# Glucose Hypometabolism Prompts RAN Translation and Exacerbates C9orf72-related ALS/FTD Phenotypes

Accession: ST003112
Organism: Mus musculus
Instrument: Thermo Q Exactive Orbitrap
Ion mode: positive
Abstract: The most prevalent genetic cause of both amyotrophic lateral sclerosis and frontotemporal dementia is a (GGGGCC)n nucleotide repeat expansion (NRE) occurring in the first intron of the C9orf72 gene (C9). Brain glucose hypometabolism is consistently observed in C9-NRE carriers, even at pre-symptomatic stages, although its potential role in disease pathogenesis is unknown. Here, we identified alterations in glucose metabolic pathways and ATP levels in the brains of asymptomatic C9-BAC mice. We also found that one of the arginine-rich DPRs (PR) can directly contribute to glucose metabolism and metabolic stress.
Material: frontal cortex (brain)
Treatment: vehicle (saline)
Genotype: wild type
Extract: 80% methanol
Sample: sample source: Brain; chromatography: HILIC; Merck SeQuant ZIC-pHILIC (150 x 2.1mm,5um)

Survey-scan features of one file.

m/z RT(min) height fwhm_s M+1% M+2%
175.107 6.92 6.7e4 5 - -
397.032 6.92 2.5e4 5 - -
118.080 6.94 4.3e5 16 - -
313.050 6.94 2.5e5 14 - -
177.136 6.94 1.8e5 14 - -
118.077 6.94 1.8e5 14 - -
255.144 6.94 1.2e5 16 - -
156.041 6.94 8.7e4 11 - -
257.096 6.94 7.6e4 7 - -
222.004 6.94 7.3e4 15 - -
152.056 6.94 5.4e4 11 - -
136.096 6.94 5.2e4 9 - -
110.059 6.94 5.1e4 10 - -
247.033 6.94 4.1e4 7 - -
251.184 6.94 3.6e4 22 - -
449.057 6.94 2.6e4 9 - -
288.190 6.96 1.6e5 14 14 -
80.049 6.96 1.1e5 12 - -
408.147 6.96 1.1e5 7 - -
258.130 6.96 1.0e5 15 - -
499.138 6.96 8.5e4 6 - -
134.026 6.96 8.4e4 11 - -
292.065 6.96 7.4e4 11 - -
354.077 6.96 6.7e4 9 - -
124.039 6.96 6.2e4 10 - -
231.144 6.96 2.9e4 9 - -
575.122 6.98 2.1e5 12 - -
108.080 6.98 2.1e5 27 - -
137.050 6.98 1.4e5 16 - -
218.138 6.98 1.3e5 14 - -
372.149 6.98 1.0e5 6 - -
224.127 6.98 9.7e4 26 - -
257.146 6.98 8.1e4 6 - -
370.170 6.98 6.1e4 9 - -
154.072 6.98 5.9e4 10 - -
603.111 6.98 5.6e4 7 - -
395.041 6.98 5.5e4 6 - -
684.199 6.98 3.2e4 17 - -
180.044 6.98 2.9e4 14 - -
201.159 6.98 2.8e4 16 - -
270.084 7.00 1.8e5 13 - -
581.130 7.00 1.1e5 10 - -
408.081 7.00 8.1e4 9 - -
386.165 7.00 7.3e4 7 - -
283.128 7.00 5.4e4 12 - -
382.145 7.00 2.9e4 10 - -
138.042 7.02 4.5e5 12 - -
118.093 7.02 2.9e5 16 - -
849.207 7.02 5.4e4 10 - -
248.162 7.02 4.8e4 20 - -
163.128 7.02 2.9e4 12 - -
334.100 7.02 2.5e4 9 - -
202.107 7.04 1.1e5 11 - -
502.155 7.04 9.1e4 15 - -
178.143 7.04 7.9e4 14 - -
663.121 7.04 6.4e4 7 - -
400.180 7.04 6.3e4 10 - -
184.096 7.04 6.2e4 11 - -
209.128 7.04 6.1e4 9 - -
311.126 7.04 2.8e4 7 - -
374.163 7.06 8.9e4 6 - -
269.100 7.06 8.0e4 11 - -
196.096 7.06 7.8e4 11 - -
480.173 7.06 6.5e4 13 - -
373.060 7.06 4.9e4 11 - -
72.081 7.08 5.9e4 13 - -
641.139 7.08 5.5e4 10 - -
576.125 7.08 4.9e4 12 - -
160.061 7.08 4.3e4 7 - -
139.052 7.08 4.0e4 9 - -
245.148 7.10 2.8e5 12 - -
133.065 7.10 1.8e5 12 - -
155.044 7.10 1.7e5 9 - -
175.071 7.10 1.4e5 10 - -
138.054 7.10 1.1e5 9 - -
166.107 7.10 8.1e4 11 - -
265.153 7.10 7.6e4 7 - -
155.040 7.10 7.5e4 9 - -
132.096 7.10 7.1e4 14 - -
499.118 7.10 5.9e4 6 - -
133.098 7.10 4.8e4 10 - -
174.123 7.10 4.8e4 9 - -
288.227 7.10 4.5e4 9 - -
115.122 7.10 3.9e4 15 - -
132.107 7.12 7.3e4 9 - -
264.165 7.12 6.6e4 10 - -
307.121 7.12 5.4e4 21 - -
188.164 7.12 3.8e4 6 - -
271.144 7.14 1.4e5 17 - -
274.142 7.14 7.9e4 21 - -
147.080 7.14 6.9e4 17 - -
139.017 7.14 5.4e4 45 - -
91.063 7.14 5.3e4 11 - -
112.050 7.14 4.0e4 5 - -
272.132 7.14 3.4e4 9 - -
420.124 7.14 3.4e4 7 - -
268.112 7.16 2.4e5 12 - -
288.114 7.16 2.0e5 12 - -
139.079 7.16 1.7e5 22 - -
286.084 7.16 1.4e5 7 - -
445.115 7.16 1.3e5 9 - -
347.126 7.16 7.4e4 12 - -
215.062 7.16 5.1e4 14 - -
94.065 7.16 4.7e4 9 - -
363.103 7.18 2.1e5 10 - -
246.130 7.18 1.5e5 11 - -
272.065 7.18 1.1e5 15 - -
231.039 7.18 8.9e4 16 - -
165.113 7.18 7.0e4 20 - -
203.102 7.18 6.9e4 12 - -
137.065 7.18 4.7e4 35 - -
185.091 7.18 4.4e4 25 - -
147.091 7.18 4.3e4 12 - -
119.060 7.18 3.2e4 5 - -
197.077 7.18 3.2e4 17 - -
290.268 7.18 3.0e4 11 - -
218.077 7.20 2.2e5 9 - -
176.128 7.20 1.7e5 11 - -
204.994 7.20 1.0e5 186 - -
344.158 7.20 7.5e4 14 - -
164.091 7.20 6.6e4 15 - -
144.056 7.20 6.1e4 6 - -
172.024 7.20 6.1e4 12 - -
222.129 7.20 4.6e4 15 - -
430.155 7.20 4.2e4 7 - -
112.039 7.20 3.1e4 21 - -
133.077 7.22 2.8e5 14 - -
730.164 7.22 1.6e5 11 - -
73.039 7.22 1.5e5 19 - -
202.122 7.22 1.2e5 157 - -
257.096 7.22 9.7e4 23 - -
234.155 7.22 9.6e4 16 - -
84.044 7.22 8.6e4 14 - -
177.035 7.22 7.0e4 16 - -
131.117 7.22 3.9e4 40 - -
180.138 7.22 3.6e4 6 - -
210.088 7.22 2.9e4 6 - -
198.127 7.22 2.6e4 15 - -
206.160 7.24 5.4e4 17 - -
85.039 7.24 4.7e4 11 - -
155.035 7.24 3.6e4 11 - -
139.122 7.24 3.6e4 39 - -
140.070 7.24 3.5e4 39 - -
101.059 7.24 3.3e4 12 - -
303.176 7.24 2.9e4 11 - -
294.139 7.26 3.2e5 9 14 -
145.049 7.26 2.6e5 10 - -
227.138 7.26 8.1e4 29 - -
155.039 7.26 7.4e4 8 - -
313.042 7.26 5.9e4 18 - -
117.003 7.26 5.5e4 14 - -
138.027 7.26 4.6e4 17 - -
338.103 7.26 4.4e4 6 - -
233.082 7.26 4.3e4 6 - -
250.050 7.26 3.1e4 35 - -
611.181 7.26 2.9e4 10 - -
213.159 7.26 2.5e4 23 - -
127.086 7.29 3.3e5 16 - -
141.065 7.29 1.9e5 4 - -
114.127 7.29 1.3e5 31 - -
186.123 7.29 1.1e5 70 - -
236.134 7.29 8.9e4 20 - -
180.106 7.29 7.4e4 20 - -
178.085 7.29 6.5e4 14 - -
453.143 7.29 5.1e4 11 - -
300.106 7.29 4.5e4 23 - -
368.113 7.29 3.4e4 5 - -
349.167 7.29 3.2e4 7 - -
328.137 7.29 3.0e4 27 - -
256.088 7.29 2.9e4 12 - -
166.054 7.29 2.8e4 13 - -
149.107 7.29 2.8e4 16 - -
222.148 7.29 2.8e4 20 - -
155.002 7.29 2.7e4 15 - -
116.045 7.31 2.6e5 13 - -
135.091 7.31 1.9e5 24 - -
196.107 7.31 1.7e5 13 10 -
217.103 7.31 1.2e5 15 - -
226.143 7.31 8.0e4 30 - -
206.039 7.31 7.5e4 13 - -
157.071 7.31 6.1e4 14 - -
275.159 7.31 4.1e4 10 - -
385.024 7.31 3.8e4 10 - -
139.052 7.31 3.5e4 6 - -
329.004 7.31 2.3e4 22 - -
103.094 7.31 2.3e4 13 - -
216.078 7.33 1.3e5 19 - -
146.069 7.33 4.9e4 11 - -
112.048 7.33 4.0e4 11 - -
265.176 7.33 3.3e4 29 - -
170.117 7.33 2.6e4 20 - -
164.106 7.35 4.3e5 18 - -
347.138 7.35 1.4e5 10 - -
186.061 7.35 1.0e5 13 - -
217.096 7.35 7.7e4 14 - -
149.070 7.35 6.2e4 92 - -
335.188 7.35 4.2e4 15 - -
167.089 7.35 3.0e4 20 - -
301.154 7.35 2.6e4 8 - -
168.101 7.35 2.3e4 15 - -
